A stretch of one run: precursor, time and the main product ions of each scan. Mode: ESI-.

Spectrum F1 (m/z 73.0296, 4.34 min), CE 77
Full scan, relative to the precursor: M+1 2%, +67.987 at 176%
```text
{73.0297, 100}
```

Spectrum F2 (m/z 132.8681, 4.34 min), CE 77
```text
{46.9100, 3},
{103.0753, 3},
{132.8681, 100}
```

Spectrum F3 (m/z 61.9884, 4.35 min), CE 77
```text
{45.9935, 6},
{61.9885, 100}
```

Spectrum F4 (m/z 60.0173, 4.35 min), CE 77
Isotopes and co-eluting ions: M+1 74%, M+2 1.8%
```text
{59.9855, 1},
{60.0173, 100}
```

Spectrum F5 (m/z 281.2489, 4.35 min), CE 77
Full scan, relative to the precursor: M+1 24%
```text
{54.6328, 6},
{281.2489, 100}
```

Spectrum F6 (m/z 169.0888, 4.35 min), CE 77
```text
{67.9626, 39},
{152.0625, 100},
{169.0889, 42}
```

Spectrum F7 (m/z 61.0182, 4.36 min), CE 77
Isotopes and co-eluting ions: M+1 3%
```text
{61.0182, 100}
```

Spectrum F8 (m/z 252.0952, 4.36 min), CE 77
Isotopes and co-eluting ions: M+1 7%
```text
{72.0089, 22},
{74.2626, 17},
{142.4318, 16},
{153.0662, 32},
{170.0920, 100},
{177.6302, 15}
```

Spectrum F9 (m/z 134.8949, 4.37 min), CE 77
```text
{41.1877, 5},
{60.4273, 5},
{99.9261, 9},
{119.7653, 5},
{134.8948, 100}
```

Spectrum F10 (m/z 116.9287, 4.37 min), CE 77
```text
{52.5345, 5},
{60.7977, 4},
{65.1292, 5},
{99.9260, 38},
{116.9289, 100}
```

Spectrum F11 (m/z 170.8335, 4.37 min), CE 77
```text
{40.4473, 36},
{65.7938, 38},
{88.5113, 36},
{102.7592, 46},
{110.3417, 34},
{154.0694, 50},
{170.8338, 100}
```

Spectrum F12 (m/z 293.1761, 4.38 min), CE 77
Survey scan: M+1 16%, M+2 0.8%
```text
{71.0138, 7},
{192.1160, 9},
{220.1473, 52},
{221.1550, 100},
{236.1056, 53},
{274.8818, 5}
```

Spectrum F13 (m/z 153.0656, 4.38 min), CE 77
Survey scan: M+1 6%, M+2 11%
```text
{41.3471, 84},
{71.6787, 88},
{79.2695, 84},
{84.0662, 100},
{86.2669, 91}
```

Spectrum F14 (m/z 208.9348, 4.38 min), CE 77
```text
{46.9835, 92},
{52.9321, 80},
{70.9334, 78},
{73.0910, 85},
{74.0434, 70},
{74.0916, 77},
{76.8891, 79},
{85.0883, 90},
{87.0599, 81},
{94.8937, 75},
{99.0972, 75},
{99.8567, 82},
{104.9844, 74},
{117.8713, 78},
{132.9009, 100},
{139.0059, 67},
{139.0879, 78},
{143.1681, 83},
{156.8344, 78},
{171.1203, 77},
{178.1917, 70},
{179.0157, 80},
{186.1643, 68},
{189.1700, 77},
{192.1945, 76},
{194.7913, 75},
{204.8534, 83}
```

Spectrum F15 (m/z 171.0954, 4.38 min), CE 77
```text
{154.0697, 100}
```

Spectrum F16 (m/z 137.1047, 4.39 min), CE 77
```text
{51.9646, 1},
{90.0960, 1},
{137.1048, 100}
```

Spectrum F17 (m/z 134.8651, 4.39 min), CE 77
```text
{41.0268, 3},
{99.9261, 10},
{134.8656, 100}
```

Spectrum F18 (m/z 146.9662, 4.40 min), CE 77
```text
{61.9884, 100},
{71.0504, 13}
```

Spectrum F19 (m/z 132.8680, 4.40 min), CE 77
```text
{41.0223, 2},
{59.6638, 3},
{65.8864, 3},
{70.1216, 3},
{81.4544, 3},
{89.3762, 3},
{132.8681, 100}
```

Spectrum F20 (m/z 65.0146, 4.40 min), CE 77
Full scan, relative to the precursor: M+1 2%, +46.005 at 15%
```text
{65.0146, 100}
```

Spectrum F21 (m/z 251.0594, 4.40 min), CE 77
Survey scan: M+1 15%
```text
{80.4023, 100},
{101.3272, 92},
{109.0360, 94}
```

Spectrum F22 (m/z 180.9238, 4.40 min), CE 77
```text
{72.0155, 27},
{83.0253, 100},
{142.8857, 21},
{180.9238, 34}
```

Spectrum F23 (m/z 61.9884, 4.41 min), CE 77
```text
{45.9935, 6},
{61.9885, 100}
```

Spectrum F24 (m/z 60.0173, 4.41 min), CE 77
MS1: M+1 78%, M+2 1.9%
```text
{60.0173, 100}
```

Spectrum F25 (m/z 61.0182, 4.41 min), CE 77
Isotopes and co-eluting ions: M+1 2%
```text
{61.0182, 100}
```

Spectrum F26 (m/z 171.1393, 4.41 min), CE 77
```text
{154.0692, 73},
{171.1388, 100}
```

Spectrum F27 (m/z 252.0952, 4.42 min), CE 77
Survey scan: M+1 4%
```text
{112.6054, 16},
{153.0658, 61},
{159.7806, 17},
{170.0922, 100},
{204.1537, 17}
```

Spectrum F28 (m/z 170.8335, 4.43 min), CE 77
```text
{56.0138, 52},
{129.9794, 45},
{154.0687, 74},
{170.8337, 100}
```

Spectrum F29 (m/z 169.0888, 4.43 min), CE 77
```text
{44.0227, 36},
{52.9363, 34},
{72.0093, 46},
{150.0827, 35},
{152.0620, 100},
{169.0894, 61}
```

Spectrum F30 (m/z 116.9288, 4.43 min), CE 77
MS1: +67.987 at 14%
```text
{55.0603, 6},
{79.0462, 5},
{99.9258, 36},
{105.0767, 6},
{116.9287, 100}
```

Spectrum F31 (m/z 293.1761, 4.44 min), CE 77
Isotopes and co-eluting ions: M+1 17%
```text
{71.0143, 5},
{192.1165, 7},
{193.1600, 4},
{220.1470, 54},
{221.1549, 100},
{221.1824, 5},
{236.1056, 62},
{274.8808, 5}
```

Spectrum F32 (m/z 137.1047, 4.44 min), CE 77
```text
{90.0965, 1},
{137.1048, 100}
```

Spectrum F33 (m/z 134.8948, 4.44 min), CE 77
```text
{58.0099, 6},
{99.9266, 12},
{134.8948, 100}
```

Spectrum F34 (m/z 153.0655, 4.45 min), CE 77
```text
{59.0192, 80},
{82.9038, 100},
{134.1517, 89},
{135.9784, 90}
```

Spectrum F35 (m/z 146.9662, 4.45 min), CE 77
```text
{61.9885, 100},
{71.0504, 10}
```

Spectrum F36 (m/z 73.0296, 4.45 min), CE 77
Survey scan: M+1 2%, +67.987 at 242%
```text
{49.0817, 5},
{73.0297, 100}
```

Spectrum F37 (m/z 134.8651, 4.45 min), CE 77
```text
{48.0553, 3},
{99.9260, 4},
{134.8656, 100}
```

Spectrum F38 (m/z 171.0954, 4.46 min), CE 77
```text
{43.0201, 52},
{154.0694, 100},
{171.0966, 75}
```

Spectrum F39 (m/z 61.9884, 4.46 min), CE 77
```text
{45.9935, 6},
{61.9885, 100}
```

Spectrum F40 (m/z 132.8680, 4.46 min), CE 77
```text
{79.8419, 2},
{109.3466, 2},
{132.8681, 100}
```

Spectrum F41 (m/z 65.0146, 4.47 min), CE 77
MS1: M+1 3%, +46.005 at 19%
```text
{55.5355, 2},
{65.0147, 100}
```

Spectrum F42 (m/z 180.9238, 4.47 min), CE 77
```text
{77.5248, 15},
{83.0254, 100},
{85.2234, 16},
{99.2596, 16},
{108.0464, 15},
{172.1369, 16}
```

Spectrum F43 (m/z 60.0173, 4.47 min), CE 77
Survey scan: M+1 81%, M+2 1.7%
```text
{59.0141, 1},
{60.0173, 100}
```

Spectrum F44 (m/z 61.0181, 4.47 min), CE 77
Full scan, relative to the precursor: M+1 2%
```text
{61.0181, 100}
```

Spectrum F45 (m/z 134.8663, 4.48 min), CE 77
```text
{48.3217, 3},
{83.3829, 3},
{99.9262, 5},
{134.8656, 100}
```

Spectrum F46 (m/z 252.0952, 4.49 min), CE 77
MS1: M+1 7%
```text
{72.0095, 24},
{91.6431, 19},
{117.5711, 15},
{131.4795, 17},
{153.0658, 55},
{170.0918, 100},
{183.5967, 16},
{194.7291, 14}
```

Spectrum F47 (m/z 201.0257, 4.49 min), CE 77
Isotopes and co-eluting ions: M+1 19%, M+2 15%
```text
{50.2209, 11},
{53.2063, 11},
{59.0139, 100},
{72.5853, 9},
{75.3788, 9},
{100.1845, 11},
{157.0370, 13},
{167.2902, 10},
{197.0787, 12}
```

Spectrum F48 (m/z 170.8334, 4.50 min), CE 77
```text
{54.9023, 37},
{66.9357, 39},
{93.0255, 38},
{108.8768, 33},
{154.0684, 53},
{170.8342, 100}
```

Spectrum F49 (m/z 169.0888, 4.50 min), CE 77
```text
{66.3784, 31},
{81.6204, 32},
{92.3575, 31},
{152.0620, 100},
{169.0894, 43}
```

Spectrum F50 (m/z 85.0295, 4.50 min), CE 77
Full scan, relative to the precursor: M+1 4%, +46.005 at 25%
```text
{58.0836, 45},
{85.0294, 100}
```

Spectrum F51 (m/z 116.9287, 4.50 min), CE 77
```text
{41.2892, 9},
{43.2851, 9},
{43.8762, 8},
{50.3240, 8},
{68.7976, 9},
{81.5317, 7},
{96.7363, 9},
{99.9260, 43},
{116.9288, 100}
```

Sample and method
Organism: Escherichia coli
MS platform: Thermo Orbitrap Exploris 240
Material: bacterial cell pellet
Treatment: untreated growth control
Strain: clinical isolate
Time: 4 h
Data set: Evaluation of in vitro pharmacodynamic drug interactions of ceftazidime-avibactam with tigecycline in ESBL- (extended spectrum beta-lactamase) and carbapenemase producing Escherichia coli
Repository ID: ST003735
